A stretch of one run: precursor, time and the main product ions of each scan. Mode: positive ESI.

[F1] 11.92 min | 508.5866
[162.088,418];
[216.925,428];
[226.949,377];
[256.264,398];
[256.300,377];
[270.311,439];
[282.313,439];
[284.280,734];
[408.439,398];
[446.225,398];
[493.543,428];
[504.802,551];
[505.514,999];
[506.561,826]

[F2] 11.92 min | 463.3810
[158.966,98];
[159.972,106];
[226.949,176];
[259.922,125];
[326.881,100];
[376.871,109];
[385.259,141];
[393.925,111];
[402.360,106];
[461.399,79];
[461.438,95];
[463.375,999]

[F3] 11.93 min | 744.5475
[164.916,482];
[219.206,209];
[226.958,290];
[232.922,209];
[251.092,346];
[311.258,435];
[495.296,999];
[496.306,252];
[523.334,226];
[632.417,307];
[709.498,235];
[742.526,427];
[742.668,252];
[744.537,568]

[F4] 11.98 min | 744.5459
[205.089,173];
[233.084,217];
[251.092,999];
[269.097,294];
[300.892,364];
[493.275,222];
[497.298,307];
[575.351,227];
[632.412,183];
[635.371,199];
[636.391,178];
[687.481,392];
[742.520,410];
[744.535,305]

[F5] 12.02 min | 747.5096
[205.086,79];
[251.091,274];
[252.095,75];
[269.099,62];
[494.567,74];
[687.475,54];
[709.378,897];
[710.381,270];
[711.381,263];
[743.527,110];
[744.537,156];
[744.830,54];
[745.551,274];
[747.503,999]

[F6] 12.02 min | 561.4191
[158.967,571];
[226.964,973];
[280.314,713];
[288.987,519];
[482.542,519];
[489.100,636];
[502.404,804];
[504.404,558];
[548.001,843];
[558.555,947];
[559.375,999];
[559.451,856];
[559.529,675];
[559.664,597]

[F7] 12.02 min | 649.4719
[158.961,150];
[167.068,175];
[213.078,128];
[264.761,159];
[371.236,131];
[378.906,150];
[379.914,178];
[535.318,169];
[537.337,209];
[590.453,131];
[646.021,131];
[646.318,172];
[646.497,150];
[647.448,999]

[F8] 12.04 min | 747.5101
[226.951,46];
[233.082,85];
[251.091,125];
[269.103,85];
[495.295,47];
[515.336,32];
[575.356,34];
[687.479,61];
[709.380,833];
[710.385,251];
[711.377,227];
[744.539,225];
[745.548,181];
[747.501,999]

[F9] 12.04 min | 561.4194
[158.968,65];
[268.302,65];
[309.319,73];
[311.265,62];
[354.888,67];
[357.156,65];
[430.933,67];
[502.429,65];
[522.957,65];
[558.549,104];
[559.379,200];
[559.464,99];
[559.524,88];
[561.411,999]

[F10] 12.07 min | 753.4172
[223.092,54];
[226.949,67];
[693.352,67];
[694.357,50];
[695.334,82];
[695.356,48];
[709.378,999];
[710.383,678];
[711.382,755];
[712.379,457];
[713.375,58];
[749.520,99];
[750.522,55];
[751.418,56]

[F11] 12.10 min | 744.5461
[205.090,150];
[226.950,152];
[251.091,564];
[269.102,411];
[308.155,244];
[460.273,139];
[494.566,144];
[572.394,174];
[632.408,224];
[635.459,276];
[684.518,187];
[687.474,202];
[709.382,516];
[744.538,999]

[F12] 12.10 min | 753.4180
[226.953,72];
[430.917,43];
[447.908,52];
[653.318,47];
[655.312,49];
[693.347,54];
[694.347,62];
[697.362,39];
[709.379,941];
[710.387,740];
[711.380,999];
[712.382,361];
[713.388,106];
[750.521,68]

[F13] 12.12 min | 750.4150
[233.083,37];
[251.092,94];
[693.345,67];
[695.347,44];
[709.379,999];
[710.382,419];
[711.380,589];
[712.384,129];
[747.501,107];
[747.572,76];
[747.846,61];
[748.507,80];
[748.589,52];
[750.407,41]

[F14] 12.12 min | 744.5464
[233.079,145];
[251.093,143];
[269.110,173];
[362.925,236];
[494.565,143];
[515.327,119];
[632.403,128];
[633.425,162];
[635.442,123];
[687.477,125];
[693.347,128];
[709.380,601];
[742.528,164];
[744.542,999]

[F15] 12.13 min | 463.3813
[116.060,342];
[158.963,671];
[226.951,999];
[236.062,328];
[240.276,321];
[242.287,449];
[268.303,271];
[294.936,285];
[357.142,264];
[399.206,428];
[460.289,314];
[461.310,321];
[461.451,278];
[461.486,300]

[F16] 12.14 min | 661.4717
[179.074,68];
[225.070,92];
[226.954,52];
[254.283,59];
[262.178,55];
[263.182,46];
[325.093,46];
[437.215,80];
[438.218,53];
[489.320,74];
[493.282,46];
[549.341,250];
[550.344,100];
[661.462,999]

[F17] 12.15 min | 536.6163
[158.964,93];
[160.940,78];
[269.297,74];
[270.321,99];
[282.319,112];
[285.290,76];
[302.215,80];
[310.868,86];
[527.522,74];
[533.327,99];
[533.406,80];
[534.554,139];
[534.588,74];
[536.609,999]

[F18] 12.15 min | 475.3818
[116.054,374];
[172.114,784];
[182.130,392];
[200.961,458];
[226.951,411];
[277.177,392];
[325.214,402];
[416.272,355];
[472.153,355];
[472.332,364];
[472.492,981];
[473.106,495];
[473.339,579];
[473.488,999]

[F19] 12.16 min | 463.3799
[158.964,163];
[214.251,152];
[226.953,300];
[241.270,190];
[242.281,319];
[270.314,334];
[277.836,190];
[337.780,163];
[358.673,156];
[397.239,186];
[460.279,198];
[460.352,179];
[461.396,285];
[463.377,999]

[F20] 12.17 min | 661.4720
[179.073,641];
[180.073,375];
[225.078,335];
[226.946,386];
[298.924,358];
[377.193,596];
[419.189,301];
[430.899,426];
[437.215,540];
[439.198,369];
[510.561,318];
[549.338,999];
[550.338,665];
[601.444,409]

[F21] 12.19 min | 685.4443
[685.437,999]

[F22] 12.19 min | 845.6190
[279.087,171];
[346.167,173];
[561.345,118];
[673.469,163];
[775.540,276];
[776.531,149];
[782.549,249];
[783.562,145];
[785.594,197];
[842.574,471];
[842.651,252];
[843.574,340];
[843.658,170];
[845.611,999]

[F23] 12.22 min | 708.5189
[439.202,123];
[440.203,38];
[495.263,399];
[496.267,124];
[551.328,288];
[552.333,45];
[607.387,192];
[608.394,77];
[663.453,796];
[664.455,404];
[665.453,68];
[705.470,37];
[706.420,42];
[708.511,999]

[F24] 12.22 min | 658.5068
[179.068,224];
[207.063,378];
[225.076,981];
[377.192,390];
[439.204,204];
[467.330,229];
[489.316,809];
[495.263,550];
[547.378,236];
[549.332,376];
[601.442,684];
[607.394,294];
[656.483,184];
[658.506,999]

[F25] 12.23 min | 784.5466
[118.122,115];
[119.122,129];
[122.096,999];
[123.093,226];
[124.090,158];
[226.955,120];
[427.025,109];
[495.267,168];
[551.333,110];
[583.888,96];
[663.451,158];
[664.447,94];
[685.434,448];
[686.432,214]

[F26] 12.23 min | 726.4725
[685.435,999];
[686.438,461];
[687.442,102];
[688.442,19]

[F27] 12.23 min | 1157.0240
[158.965,36];
[226.953,126];
[362.940,43];
[430.910,39];
[493.386,42];
[494.564,999];
[495.567,320];
[496.573,68];
[498.903,97];
[507.300,35];
[582.857,32];
[685.431,44];
[686.435,71];
[1157.009,79]

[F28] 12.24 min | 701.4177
[158.963,94];
[226.952,349];
[227.961,47];
[294.937,50];
[362.926,480];
[363.928,46];
[430.915,692];
[431.927,66];
[498.899,218];
[566.891,139];
[663.446,61];
[685.441,63];
[698.632,58];
[701.409,999]

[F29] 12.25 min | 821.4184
[156.981,59];
[158.958,69];
[161.107,148];
[162.127,76];
[163.123,66];
[226.952,94];
[299.073,60];
[372.957,70];
[488.829,65];
[685.436,999];
[686.441,619];
[687.440,126];
[687.685,60];
[688.447,70]

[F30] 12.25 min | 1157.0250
[171.942,46];
[226.947,102];
[362.928,59];
[363.941,52];
[491.400,89];
[494.566,999];
[495.569,500];
[496.570,66];
[498.897,106];
[566.888,47];
[886.484,57];
[1016.324,56];
[1154.808,59];
[1157.018,140]

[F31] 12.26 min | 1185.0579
[226.951,76];
[430.917,57];
[518.417,54];
[521.414,77];
[522.596,999];
[523.602,443];
[524.600,77];
[685.448,53];
[686.437,74];
[805.343,57];
[805.846,56];
[811.466,53];
[812.481,53];
[1185.054,194]

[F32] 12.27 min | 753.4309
[226.949,66];
[320.145,63];
[362.933,45];
[457.030,45];
[685.437,999];
[685.508,96];
[686.443,563];
[687.445,118];
[688.448,67];
[709.382,202];
[710.380,185];
[711.382,349];
[712.389,150];
[750.519,57]

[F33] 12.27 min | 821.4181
[157.171,114];
[161.107,172];
[162.110,72];
[162.131,111];
[163.087,67];
[226.947,95];
[430.915,75];
[488.338,70];
[684.148,74];
[685.439,999];
[686.437,425];
[687.442,119];
[713.521,77];
[726.483,101]

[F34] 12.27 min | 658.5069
[207.067,161];
[225.078,345];
[322.122,185];
[434.254,137];
[439.204,251];
[489.329,188];
[495.269,508];
[546.379,244];
[551.330,175];
[601.442,268];
[602.444,155];
[607.387,240];
[656.489,137];
[658.505,999]

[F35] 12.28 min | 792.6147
[129.106,90];
[130.161,999];
[133.081,115];
[136.115,210];
[139.002,90];
[197.160,105];
[226.945,222];
[300.900,94];
[430.913,132];
[563.454,166];
[685.351,97];
[726.021,113];
[789.556,105];
[792.606,147]

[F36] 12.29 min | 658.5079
[158.966,171];
[197.075,217];
[207.065,358];
[225.074,196];
[226.075,211];
[265.069,184];
[437.212,196];
[439.203,493];
[489.322,304];
[495.265,301];
[546.375,557];
[549.346,250];
[550.337,193];
[658.499,999]

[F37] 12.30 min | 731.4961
[158.964,25];
[226.953,39];
[320.968,29];
[362.933,27];
[430.912,35];
[671.409,24];
[685.441,83];
[686.440,999];
[687.441,733];
[687.768,27];
[688.442,148];
[689.455,30];
[703.865,21];
[728.469,22]

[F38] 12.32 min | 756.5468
[226.948,86];
[256.132,83];
[274.138,109];
[302.136,128];
[320.149,212];
[584.390,154];
[585.396,85];
[644.406,93];
[685.433,370];
[686.435,168];
[696.512,79];
[711.373,74];
[712.400,101];
[756.536,999]

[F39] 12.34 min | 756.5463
[146.118,81];
[226.954,188];
[228.138,89];
[274.148,144];
[303.138,89];
[320.151,146];
[362.923,83];
[584.398,97];
[644.415,119];
[685.435,145];
[687.441,81];
[696.519,132];
[698.526,67];
[756.539,999]

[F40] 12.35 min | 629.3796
[140.996,81];
[200.959,104];
[226.953,145];
[338.378,138];
[341.369,113];
[352.927,118];
[353.271,97];
[362.925,145];
[467.363,113];
[531.491,86];
[572.470,84];
[585.515,93];
[598.381,84];
[629.371,999]

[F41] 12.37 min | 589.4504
[108.084,57];
[167.106,82];
[252.876,67];
[329.164,65];
[457.370,63];
[460.341,66];
[490.335,60];
[520.372,63];
[529.427,132];
[543.386,59];
[587.430,93];
[587.545,141];
[587.665,56];
[589.442,999]

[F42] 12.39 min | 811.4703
[146.118,587];
[147.126,69];
[150.130,62];
[329.032,109];
[442.919,56];
[555.222,212];
[583.253,292];
[584.256,82];
[585.274,64];
[652.621,75];
[745.561,66];
[807.557,59];
[809.512,67];
[811.460,999]

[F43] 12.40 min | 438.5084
[243.234,72];
[371.183,80];
[371.260,86];
[435.229,82];
[438.503,999]

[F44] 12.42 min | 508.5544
[132.988,35];
[254.277,40];
[256.264,204];
[256.297,71];
[284.298,55];
[285.319,45];
[451.794,40];
[465.534,38];
[466.503,52];
[474.290,44];
[505.323,38];
[505.515,71];
[506.553,62];
[508.548,999]

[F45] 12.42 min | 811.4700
[95.088,73];
[100.115,66];
[146.117,669];
[147.122,65];
[148.127,79];
[226.951,132];
[270.987,112];
[301.212,84];
[513.359,84];
[555.226,244];
[583.257,304];
[584.268,68];
[807.701,68];
[811.465,999]

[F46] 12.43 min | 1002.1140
[158.968,110];
[226.949,162];
[362.923,104];
[394.247,68];
[430.911,140];
[494.569,290];
[495.575,259];
[522.596,999];
[523.097,86];
[523.598,362];
[524.594,80];
[702.870,69];
[801.552,101];
[930.916,66]

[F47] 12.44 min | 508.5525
[210.120,35];
[221.167,27];
[226.952,32];
[256.261,148];
[256.294,57];
[284.295,47];
[285.298,39];
[288.159,30];
[356.389,37];
[377.153,29];
[473.556,32];
[505.426,39];
[505.469,33];
[508.547,999]

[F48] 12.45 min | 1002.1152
[226.951,127];
[430.918,47];
[466.546,47];
[480.524,46];
[494.562,195];
[495.567,84];
[522.597,999];
[522.651,47];
[523.601,329];
[524.606,103];
[566.888,59];
[583.882,48];
[585.282,45];
[801.541,52]

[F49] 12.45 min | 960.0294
[226.951,186];
[259.932,78];
[362.928,155];
[382.261,66];
[421.143,65];
[430.906,151];
[470.343,71];
[480.514,999];
[481.517,377];
[482.524,112];
[495.565,78];
[498.898,92];
[827.711,76];
[956.629,83]

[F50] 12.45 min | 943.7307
[226.952,254];
[227.946,69];
[277.182,77];
[301.220,72];
[430.913,70];
[466.534,999];
[467.537,335];
[468.540,73];
[805.569,90];
[811.458,210];
[812.460,145];
[881.655,112];
[940.672,225];
[941.687,182]

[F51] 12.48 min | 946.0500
[226.946,180];
[447.906,82];
[466.533,999];
[467.538,345];
[468.533,99];
[469.549,81];
[480.508,159];
[811.462,177];
[812.470,120];
[879.489,79];
[901.436,105];
[941.684,85];
[942.727,112];
[943.716,191]

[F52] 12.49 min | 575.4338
[130.087,52];
[158.964,52];
[184.892,46];
[235.197,42];
[243.943,45];
[274.859,47];
[463.303,178];
[464.309,64];
[480.516,50];
[504.419,42];
[540.832,42];
[568.386,46];
[572.539,46];
[575.429,999]

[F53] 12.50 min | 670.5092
[158.962,150];
[159.975,90];
[226.948,300];
[249.155,94];
[322.367,112];
[362.932,124];
[430.917,158];
[446.260,220];
[447.250,124];
[558.382,270];
[559.378,112];
[615.488,98];
[629.374,94];
[670.503,999]

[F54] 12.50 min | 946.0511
[104.999,83];
[220.945,94];
[226.951,160];
[466.534,999];
[467.499,83];
[467.537,436];
[468.544,102];
[480.520,244];
[522.601,89];
[811.458,294];
[812.465,212];
[881.678,107];
[942.615,78];
[943.712,131]

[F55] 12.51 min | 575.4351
[158.963,10];
[177.179,6];
[226.955,14];
[239.061,7];
[352.187,9];
[373.149,5];
[463.306,21];
[464.313,18];
[524.854,5];
[572.548,8];
[572.583,11];
[573.396,16];
[573.560,12];
[575.436,999]

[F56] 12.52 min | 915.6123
[90.981,82];
[165.174,80];
[210.125,75];
[226.956,133];
[362.928,88];
[430.917,169];
[584.885,69];
[641.172,65];
[659.364,242];
[660.372,103];
[661.402,65];
[753.562,71];
[754.586,85];
[915.614,999]

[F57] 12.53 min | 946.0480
[226.954,211];
[362.937,98];
[466.540,999];
[467.544,402];
[468.550,99];
[480.520,143];
[481.515,92];
[481.572,82];
[583.250,91];
[811.469,408];
[812.473,121];
[915.609,112];
[942.626,168];
[943.727,208]

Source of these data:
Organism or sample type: Cyanobacteria
Mass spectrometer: maXis
Preparation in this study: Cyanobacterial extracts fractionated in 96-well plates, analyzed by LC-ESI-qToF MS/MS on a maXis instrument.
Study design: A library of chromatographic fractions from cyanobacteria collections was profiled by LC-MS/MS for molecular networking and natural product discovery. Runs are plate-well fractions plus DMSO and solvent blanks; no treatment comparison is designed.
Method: LC-ESI-qToF MS/MS, maXis
Study: Cyanobacteria
